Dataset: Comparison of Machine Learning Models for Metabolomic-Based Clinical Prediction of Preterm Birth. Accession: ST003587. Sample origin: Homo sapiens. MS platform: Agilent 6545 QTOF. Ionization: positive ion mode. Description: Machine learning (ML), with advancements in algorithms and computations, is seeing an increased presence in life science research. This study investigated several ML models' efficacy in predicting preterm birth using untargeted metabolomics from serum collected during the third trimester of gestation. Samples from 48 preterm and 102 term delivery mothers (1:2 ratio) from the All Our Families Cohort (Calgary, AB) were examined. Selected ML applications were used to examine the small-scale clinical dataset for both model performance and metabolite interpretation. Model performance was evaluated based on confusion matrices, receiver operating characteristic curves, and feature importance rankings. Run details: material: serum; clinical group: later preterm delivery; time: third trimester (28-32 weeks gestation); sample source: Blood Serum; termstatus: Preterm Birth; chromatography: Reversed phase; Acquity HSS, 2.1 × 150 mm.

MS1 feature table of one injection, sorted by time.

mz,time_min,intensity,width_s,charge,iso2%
620.340,4.40,1.2e3,18,-,-
721.388,4.40,9.9e2,7,1,-
473.195,4.40,8.3e2,3,-,-
235.070,4.40,6.8e3,3,1,31
161.057,4.40,9.5e2,4,-,-
377.177,4.41,1.8e3,4,-,-
506.276,4.41,1.1e3,14,-,-
315.140,4.41,8.8e2,6,-,-
666.380,4.41,8.8e2,20,-,-
521.255,4.41,5.4e3,3,1,-
477.306,4.42,6.6e3,8,1,-
172.133,4.42,1.0e3,3,-,-
288.141,4.42,8.9e2,3,-,-
285.141,4.42,8.7e2,3,-,-
223.093,4.42,5.8e3,6,-,-
486.280,4.42,1.2e3,12,-,-
380.252,4.42,9.3e2,4,-,-
848.487,4.43,2.7e3,24,-,-
267.170,4.43,1.5e3,3,-,-
183.101,4.43,1.4e3,4,-,-
989.566,4.44,4.8e3,13,1,14
255.120,4.44,3.3e3,6,1,-
303.166,4.44,1.9e3,10,1,-
475.289,4.44,1.8e3,14,-,-
892.512,4.45,2.2e3,16,1,-
263.114,4.45,2.0e3,3,3,-
746.419,4.45,1.6e3,9,1,-
663.382,4.45,1.4e3,11,-,-
253.153,4.45,1.4e3,3,-,-
671.344,4.45,9.2e2,7,1,-
298.154,4.45,8.4e2,4,-,-
874.502,4.45,4.2e3,15,-,-
171.099,4.45,1.8e3,4,-,-
394.167,4.45,1.2e3,4,2,-
476.304,4.46,5.0e3,3,-,-
475.791,4.46,1.1e3,10,-,-
455.261,4.47,7.1e3,5,1,-
119.060,4.47,1.5e3,3,-,-
688.415,4.47,2.9e3,3,1,-
257.099,4.47,2.2e3,5,-,-
285.133,4.47,1.6e3,3,-,-
254.173,4.47,1.1e3,4,-,-
217.105,4.47,1.0e3,5,-,-
459.278,4.47,9.2e2,3,-,-
94.065,4.47,8.2e2,4,-,-
209.115,4.48,1.7e3,7,-,-
799.483,4.48,8.2e2,3,1,-
251.088,4.49,1.0e3,5,-,-
331.171,4.49,9.5e2,5,-,-
223.153,4.49,3.1e3,3,1,-
407.223,4.50,3.5e3,3,1,-
185.128,4.50,3.4e3,3,1,-
363.197,4.50,1.2e3,3,-,-
849.489,4.50,1.1e3,26,-,-
258.131,4.50,5.4e3,7,-,-
241.104,4.50,3.7e3,6,-,-
483.284,4.50,1.0e3,6,2,-
875.504,4.51,2.1e3,17,-,-
344.193,4.51,1.8e3,4,1,-
120.080,4.51,8.8e2,6,-,-
175.074,4.51,2.5e3,3,-,-
194.115,4.51,2.4e3,4,-,-
268.143,4.52,1.5e3,3,-,-
694.379,4.52,8.9e2,9,-,-
191.997,4.52,8.8e2,3,-,-
511.286,4.53,1.6e3,14,1,-
172.097,4.53,1.1e3,4,-,-
553.309,4.53,1.1e3,19,2,-
207.099,4.53,2.5e3,6,-,-
321.121,4.53,8.3e2,8,-,-
959.555,4.54,1.9e3,20,1,-
530.824,4.54,1.5e3,10,2,-
495.239,4.55,4.1e3,3,1,-
289.160,4.55,2.9e3,4,1,-
552.806,4.55,1.5e3,11,-,-
541.814,4.55,1.1e3,11,2,-
731.407,4.55,1.1e3,12,-,-
987.561,4.55,9.4e2,27,-,-
237.167,4.55,8.7e2,10,-,-
166.086,4.55,8.5e2,5,-,-
565.281,4.55,5.1e3,4,1,-
306.180,4.55,4.0e3,4,1,-
561.811,4.55,1.3e3,11,2,-
608.841,4.55,1.0e3,7,2,-
294.123,4.56,3.9e3,3,-,-
857.486,4.56,1.0e3,11,1,32
617.846,4.56,9.8e2,8,2,-
715.371,4.56,8.0e2,9,-,-
145.101,4.56,1.7e3,3,-,-
123.044,4.56,1.5e3,4,-,-
295.122,4.56,9.1e2,3,-,-
170.117,4.57,5.3e3,3,1,-
248.125,4.57,2.9e3,3,-,-
985.570,4.57,2.7e3,14,1,-
188.128,4.57,1.9e3,3,-,-
142.122,4.57,1.8e3,3,-,-
608.340,4.57,2.1e3,17,-,-
213.073,4.57,1.8e3,3,-,-
253.141,4.57,1.7e3,5,-,-
180.102,4.57,1.7e3,3,-,-
